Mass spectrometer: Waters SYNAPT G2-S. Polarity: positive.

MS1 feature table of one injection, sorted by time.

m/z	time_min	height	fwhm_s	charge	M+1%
383.151	3.29	1.1e3	9	-	-
332.429	3.29	1.1e3	7	-	-
177.127	3.29	1.0e3	17	-	-
715.173	3.31	4.0e3	5	-	-
214.253	3.31	2.6e3	49	-	-
115.051	3.31	2.0e3	18	-	-
904.684	3.31	1.7e3	24	-	-
1024.613	3.31	1.5e3	11	-	-
308.229	3.31	1.5e3	23	-	-
262.129	3.31	1.2e3	12	-	-
330.318	3.31	1.1e3	8	-	-
488.356	3.33	4.6e3	108	-	-
327.200	3.33	3.4e3	93	-	-
461.148	3.33	3.3e3	28	-	-
327.077	3.33	2.5e3	32	-	-
415.251	3.33	2.5e3	32	-	-
536.162	3.33	2.3e3	37	-	-
722.500	3.33	2.2e3	16	-	-
316.817	3.33	2.2e3	22	-	-
336.138	3.33	2.1e3	9	-	-
789.245	3.33	2.0e3	28	-	-
943.302	3.33	1.8e3	23	-	-
332.585	3.33	1.7e3	7	-	-
522.594	3.33	1.7e3	23	-	-
436.765	3.33	1.6e3	18	-	-
781.255	3.33	1.4e3	15	-	-
584.352	3.33	1.4e3	15	-	-
860.660	3.33	1.3e3	8	-	-
343.295	3.35	6.2e3	29	-	-
762.215	3.35	2.7e3	34	-	-
617.145	3.35	2.6e3	36	-	-
576.406	3.35	2.5e3	74	-	-
399.357	3.35	2.3e3	25	-	-
892.535	3.35	2.0e3	37	-	-
874.360	3.35	1.7e3	16	-	-
338.341	3.35	1.7e3	52	-	-
512.414	3.35	1.6e3	32	-	-
324.326	3.35	1.6e3	27	-	-
446.294	3.35	1.5e3	32	-	-
656.528	3.35	1.4e3	18	-	-
648.377	3.35	1.3e3	8	-	-
1036.756	3.35	1.3e3	6	-	-
425.370	3.35	1.2e3	14	-	-
612.502	3.35	1.2e3	15	-	-
259.282	3.35	1.1e3	19	-	-
304.471	3.35	1.1e3	10	-	-
184.170	3.35	1.1e3	19	-	-
478.319	3.35	1.0e3	11	-	-
396.159	3.36	5.9e3	12	-	-
332.358	3.36	3.2e3	89	-	-
1119.334	3.36	3.2e3	27	-	-
283.175	3.36	2.8e3	32	-	-
696.433	3.36	2.0e3	64	-	-
608.381	3.36	2.0e3	38	-	-
1076.300	3.36	1.9e3	34	-	-
441.320	3.36	1.9e3	24	-	-
224.128	3.36	1.8e3	40	-	-
269.266	3.36	1.7e3	31	-	-
149.024	3.36	1.7e3	94	-	-
367.335	3.36	1.6e3	13	-	-
788.604	3.36	1.6e3	7	-	-
304.222	3.36	1.6e3	10	-	-
533.385	3.36	1.6e3	29	-	-
996.599	3.36	1.5e3	9	-	-
332.532	3.36	1.4e3	17	-	-
294.098	3.36	1.4e3	11	-	-
784.485	3.36	1.3e3	10	-	-
425.310	3.36	1.3e3	11	-	-
372.346	3.36	1.3e3	10	-	-
905.684	3.36	1.3e3	10	-	-
537.484	3.36	1.1e3	15	-	-
427.303	3.38	3.0e3	41	-	-
476.305	3.38	2.7e3	23	-	-
992.735	3.38	2.4e3	19	1	61
716.432	3.38	2.0e3	38	1	59
848.511	3.38	1.9e3	35	-	-
332.464	3.38	1.8e3	19	-	-
331.236	3.38	1.6e3	12	-	-
322.308	3.38	1.5e3	12	-	-
711.363	3.38	1.5e3	13	-	-
332.984	3.38	1.4e3	12	-	-
732.545	3.38	1.3e3	16	-	-
402.268	3.38	1.1e3	22	-	-
922.416	3.41	3.9e3	23	-	-
672.411	3.41	2.2e3	7	-	-
242.283	3.41	1.8e3	32	-	-
724.219	3.41	1.7e3	36	-	-
274.103	3.41	1.7e3	10	-	-
304.231	3.41	1.6e3	8	-	-
344.297	3.41	1.6e3	31	-	-
304.425	3.41	1.4e3	7	-	-
195.122	3.41	1.3e3	41	-	-
311.293	3.41	1.2e3	20	-	-
273.261	3.41	1.2e3	14	-	-
490.320	3.41	1.2e3	15	-	-
904.696	3.41	1.0e3	6	-	-
488.363	3.43	2.9e3	7	-	-
446.059	3.43	1.8e3	10	-	-
400.251	3.43	1.7e3	19	-	-
489.361	3.43	1.7e3	24	-	-
202.180	3.43	1.6e3	106	-	-
304.413	3.43	1.6e3	10	-	-
836.230	3.43	1.5e3	20	-	-
304.572	3.43	1.5e3	12	-	-
713.211	3.43	1.4e3	14	-	-
790.585	3.43	1.3e3	25	-	-
722.492	3.43	1.3e3	5	-	-
560.326	3.43	1.3e3	23	-	-
106.087	3.43	1.2e3	12	-	-
479.276	3.43	1.2e3	12	-	-
816.634	3.43	1.1e3	17	-	-
1068.635	3.43	1.0e3	13	-	-
248.236	3.43	9.7e2	9	-	-
268.263	3.44	8.6e3	31	-	-
754.237	3.44	8.2e3	41	1	17
532.381	3.44	4.0e3	37	-	-
738.234	3.44	3.8e3	38	1	50
611.182	3.44	3.8e3	60	-	-
665.272	3.44	3.7e3	6	-	-
293.098	3.44	2.8e3	19	-	-
677.204	3.44	2.5e3	22	-	-
432.279	3.44	2.4e3	37	-	-
332.491	3.44	2.1e3	10	-	-
964.711	3.44	1.8e3	25	-	-
980.586	3.44	1.8e3	23	-	-
634.172	3.44	1.8e3	36	-	-
160.061	3.44	1.6e3	10	-	-
304.645	3.44	1.6e3	17	-	-
212.201	3.44	1.5e3	27	-	-
1076.306	3.44	1.4e3	31	-	-
294.836	3.44	1.2e3	17	-	-
832.626	3.44	1.1e3	14	-	-
537.163	3.44	1.1e3	11	-	-
330.334	3.44	1.0e3	14	-	-
300.289	3.46	4.0e3	47	-	-
296.294	3.46	3.9e3	29	-	-
194.118	3.46	3.3e3	138	-	-
721.500	3.46	3.0e3	40	-	-
321.253	3.46	2.9e3	56	-	-
174.076	3.46	1.9e3	17	-	-
674.501	3.46	1.7e3	26	-	-
369.383	3.46	1.6e3	31	-	-
300.843	3.46	1.6e3	18	-	-
429.235	3.46	1.5e3	10	-	-
332.289	3.46	1.4e3	17	-	-
568.474	3.46	1.3e3	12	-	-
992.723	3.46	1.3e3	7	-	-
463.264	3.46	1.2e3	19	-	-
174.887	3.48	3.2e3	23	-	-
234.097	3.48	3.2e3	12	-	-
332.791	3.48	3.0e3	21	-	-
250.104	3.48	2.2e3	17	-	-
245.114	3.48	1.7e3	21	-	-
831.218	3.48	1.7e3	27	-	-
616.458	3.48	1.5e3	15	-	-
332.594	3.48	1.4e3	13	-	-
250.941	3.48	1.4e3	13	-	-
546.396	3.48	1.4e3	5	-	-
400.375	3.48	1.2e3	22	-	-
211.913	3.48	1.2e3	8	-	-
1124.817	3.48	1.1e3	21	-	-
332.675	3.49	1.9e3	28	-	-
936.561	3.49	1.8e3	22	1	71
652.412	3.49	1.6e3	23	-	-
219.174	3.49	1.6e3	35	-	-
416.372	3.49	1.4e3	36	-	-
304.659	3.49	1.4e3	5	-	-
788.474	3.49	1.2e3	28	-	-
462.154	3.49	1.2e3	8	-	-
1040.625	3.49	1.0e3	14	-	-
443.230	3.51	2.2e3	64	-	-
576.413	3.51	2.0e3	26	-	-
388.253	3.51	1.7e3	22	-	-
652.399	3.51	1.6e3	6	-	-
332.580	3.51	1.5e3	14	-	-
363.309	3.51	1.4e3	36	-	-
740.459	3.51	1.4e3	20	-	-
330.314	3.51	1.4e3	62	-	-
620.433	3.51	1.4e3	11	-	-
289.216	3.51	1.2e3	9	-	-
302.283	3.51	1.2e3	23	-	-
722.507	3.53	2.5e3	22	-	-
489.319	3.53	1.6e3	16	-	-
457.266	3.53	1.6e3	6	-	-
804.491	3.53	1.5e3	10	-	-
120.983	3.53	1.5e3	17	-	-
550.340	3.53	1.4e3	9	-	-
606.366	3.53	1.4e3	19	-	-
310.809	3.53	1.3e3	18	-	-
209.915	3.53	1.3e3	14	-	-
468.712	3.53	1.3e3	14	-	-
252.939	3.53	1.1e3	6	-	-
678.475	3.53	9.1e2	5	-	-
371.226	3.55	3.4e3	57	-	-
520.330	3.55	2.5e3	35	-	-
835.231	3.55	2.3e3	38	-	-
304.227	3.55	2.2e3	20	-	-
804.484	3.55	2.0e3	35	-	-
359.370	3.55	2.0e3	29	-	-
594.365	3.55	1.5e3	16	-	-
178.123	3.55	1.5e3	37	-	-
332.509	3.55	1.3e3	5	-	-
876.527	3.55	1.2e3	16	-	-
147.092	3.55	1.2e3	55	-	-
920.553	3.55	1.2e3	14	-	-
335.073	3.56	2.5e3	19	-	-
520.325	3.56	2.1e3	17	-	-
721.511	3.56	1.9e3	6	-	-
344.301	3.56	1.9e3	13	-	-
584.357	3.56	1.3e3	17	-	-
241.272	3.58	3.0e3	94	-	-
833.246	3.58	2.9e3	13	-	-
906.256	3.58	2.4e3	22	-	-
429.375	3.58	2.1e3	45	-	-
1041.298	3.58	1.6e3	26	-	-
696.645	3.58	1.3e3	22	-	-
332.903	3.58	1.0e3	11	-	-
119.088	3.58	9.6e2	5	-	-
584.471	3.58	9.1e2	10	-	-
133.081	3.60	7.8e3	6	-	-
244.092	3.60	7.2e3	4	-	-
288.253	3.60	6.8e3	5	-	-
270.242	3.60	5.1e3	5	-	-
172.072	3.60	4.2e3	5	-	-
399.248	3.60	4.2e3	6	-	-
156.077	3.60	3.8e3	5	-	-
748.212	3.60	3.6e3	6	1	46
316.285	3.60	3.2e3	6	-	-
277.092	3.60	3.1e3	7	-	-
324.841	3.60	3.1e3	6	-	-
1059.276	3.60	3.0e3	26	1	67
194.887	3.60	3.0e3	19	-	-
138.055	3.60	3.0e3	35	-	-
444.330	3.60	2.9e3	34	-	-
306.242	3.60	2.8e3	26	-	-
344.314	3.60	2.5e3	15	-	-
394.144	3.60	2.4e3	16	-	-
176.962	3.60	2.4e3	5	-	-
694.625	3.60	2.4e3	32	-	-
345.274	3.60	2.4e3	23	-	-
106.087	3.60	2.3e3	4	-	-
236.164	3.60	2.3e3	19	-	-
299.162	3.60	2.2e3	7	-	-
349.182	3.60	2.1e3	17	-	-
372.343	3.60	2.1e3	15	-	-
232.093	3.60	2.0e3	17	-	-
393.208	3.60	1.9e3	10	-	-
178.108	3.60	1.8e3	6	-	-
298.274	3.60	1.7e3	18	-	-
226.217	3.60	1.7e3	21	-	-
139.051	3.60	1.6e3	35	-	-
304.538	3.60	1.6e3	16	-	-
103.956	3.60	1.6e3	21	-	-
233.915	3.60	1.6e3	21	-	-
449.289	3.60	1.5e3	12	-	-
366.293	3.60	1.3e3	8	-	-
150.113	3.61	8.2e3	27	-	-
158.951	3.61	7.9e3	5	-	-
272.258	3.61	7.1e3	51	-	-
336.893	3.61	7.0e3	4	-	-
371.325	3.61	4.9e3	28	-	-
307.226	3.61	4.5e3	6	-	-
182.988	3.61	4.4e3	4	-	-
305.156	3.61	4.3e3	74	-	-
110.072	3.61	4.3e3	8	-	-
324.252	3.61	3.5e3	43	-	-
132.102	3.61	3.2e3	26	-	-
325.212	3.61	3.2e3	23	-	-
192.888	3.61	3.0e3	6	-	-
121.040	3.61	2.9e3	85	-	-
322.237	3.61	2.4e3	20	-	-
298.883	3.61	2.4e3	4	-	-
738.221	3.61	2.1e3	5	-	-
312.253	3.61	2.0e3	22	-	-
309.973	3.61	2.0e3	6	-	-
304.222	3.61	2.0e3	4	-	-
133.075	3.61	1.8e3	11	-	-
269.186	3.61	1.6e3	47	-	-
235.913	3.61	1.5e3	19	-	-
220.170	3.61	1.5e3	24	-	-
437.234	3.61	1.4e3	9	-	-
692.404	3.61	1.3e3	25	-	-
304.233	3.61	1.2e3	6	-	-
772.611	3.61	9.7e2	10	-	-
672.406	3.63	2.0e3	81	-	-
243.182	3.63	1.8e3	10	-	-
794.263	3.63	1.7e3	11	-	-
314.341	3.63	1.4e3	50	-	-
236.929	3.63	1.3e3	8	-	-
468.388	3.63	1.2e3	16	-	-
304.635	3.63	1.2e3	11	-	-
332.493	3.63	1.1e3	7	-	-
827.255	3.63	1.1e3	5	-	-
332.570	3.63	9.3e2	5	-	-
445.264	3.65	9.6e2	8	-	-
304.418	3.67	1.9e3	8	-	-
304.679	3.67	1.6e3	17	-	-
304.549	3.67	1.6e3	13	-	-
688.198	3.67	1.3e3	27	-	-
332.717	3.67	1.2e3	10	-	-
832.502	3.67	1.1e3	13	-	-
304.585	3.68	1.8e3	15	-	-
272.017	3.68	1.8e3	40	-	-
239.148	3.68	1.6e3	71	-	-
304.440	3.68	1.3e3	10	-	-
332.929	3.68	1.3e3	9	-	-
805.414	3.68	1.3e3	26	-	-
848.519	3.68	1.1e3	5	-	-
659.474	3.68	8.4e2	8	-	-
203.150	3.70	7.7e3	14	-	-
754.224	3.70	3.9e3	16	-	-
304.507	3.70	2.7e3	15	-	-
158.094	3.70	2.5e3	23	-	-
189.135	3.70	2.4e3	11	-	-
825.417	3.70	1.8e3	35	-	-
157.170	3.70	1.5e3	58	-	-
332.806	3.70	1.4e3	8	-	-
332.529	3.70	1.3e3	13	-	-
304.736	3.70	1.2e3	9	-	-
616.458	3.70	1.2e3	9	-	-
168.007	3.70	1.0e3	10	-	-
707.483	3.70	9.7e2	9	-	-
116.071	3.72	2.3e3	14	-	-
304.535	3.72	1.4e3	9	-	-
760.460	3.72	1.3e3	12	-	-
189.160	3.75	4.8e3	29	-	-
673.338	3.75	2.5e3	59	-	-
679.386	3.75	1.8e3	8	-	-
486.357	3.75	1.3e3	15	-	-
705.181	3.75	1.2e3	10	-	-
304.694	3.75	1.2e3	7	-	-
304.786	3.75	1.1e3	11	-	-
458.268	3.75	9.3e2	10	-	-
340.197	3.76	3.7e3	16	2	50
335.340	3.76	2.2e3	118	-	-
579.349	3.76	1.5e3	48	-	-
405.223	3.76	1.5e3	92	-	-
374.325	3.76	1.5e3	30	-	-
637.384	3.76	1.3e3	10	-	-
761.394	3.76	1.3e3	7	-	-
449.281	3.76	1.2e3	18	-	-
788.608	3.76	1.2e3	15	-	-
985.706	3.76	1.0e3	11	-	-
347.182	3.76	9.4e2	15	-	-
304.273	3.78	2.3e3	7	3	59
1013.665	3.78	2.1e3	9	-	-
332.741	3.78	1.7e3	9	-	-
357.245	3.78	1.6e3	20	-	-
608.384	3.78	1.6e3	7	-	-
749.518	3.78	1.5e3	11	-	-
577.371	3.78	1.4e3	12	-	-
332.684	3.78	1.3e3	15	-	-
689.205	3.78	1.3e3	17	-	-
463.260	3.78	1.3e3	7	-	-
533.387	3.78	1.3e3	6	-	-
402.407	3.78	1.2e3	24	-	-
441.329	3.78	1.1e3	10	-	-
665.422	3.78	1.1e3	12	-	-
606.360	3.78	1.1e3	8	-	-
904.688	3.78	1.1e3	11	-	-
331.237	3.78	1.0e3	9	-	-
715.164	3.80	3.7e3	17	-	-
318.279	3.80	3.4e3	113	-	-
721.487	3.80	1.9e3	32	-	-
753.470	3.80	1.8e3	17	-	-
346.345	3.80	1.5e3	43	-	-
671.322	3.80	1.3e3	10	-	-
332.641	3.80	1.2e3	10	-	-
379.134	3.80	1.2e3	11	-	-
320.294	3.81	4.1e3	128	-	-
403.360	3.81	2.5e3	58	-	-
648.378	3.81	1.6e3	46	-	-
567.327	3.81	1.6e3	25	-	-
922.418	3.81	1.3e3	20	-	-
322.676	3.81	1.1e3	11	-	-
751.466	3.81	1.0e3	5	-	-
744.451	3.81	9.7e2	7	-	-
809.397	3.81	8.5e2	9	-	-
214.850	3.81	8.1e2	16	-	-
130.087	3.83	2.7e3	26	-	-
304.538	3.83	2.6e3	9	-	-
628.379	3.83	2.1e3	100	-	-
1098.243	3.83	2.1e3	6	-	-
731.340	3.83	1.6e3	14	-	-
332.656	3.83	1.4e3	13	-	-
775.373	3.83	1.3e3	18	-	-
332.433	3.83	1.3e3	11	-	-
326.230	3.83	1.2e3	7	-	-
298.346	3.85	1.7e3	123	-	-
332.606	3.85	1.7e3	23	-	-
848.512	3.85	1.5e3	18	-	-
371.325	3.85	1.4e3	7	-	-
332.564	3.85	1.3e3	7	-	-
304.399	3.85	1.2e3	9	-	-
441.325	3.85	1.1e3	12	-	-
695.435	3.85	1.1e3	6	-	-
788.469	3.85	1.1e3	20	-	-
259.282	3.85	9.8e2	5	-	-
853.563	3.85	9.5e2	7	-	-
276.268	3.87	2.7e3	124	-	-
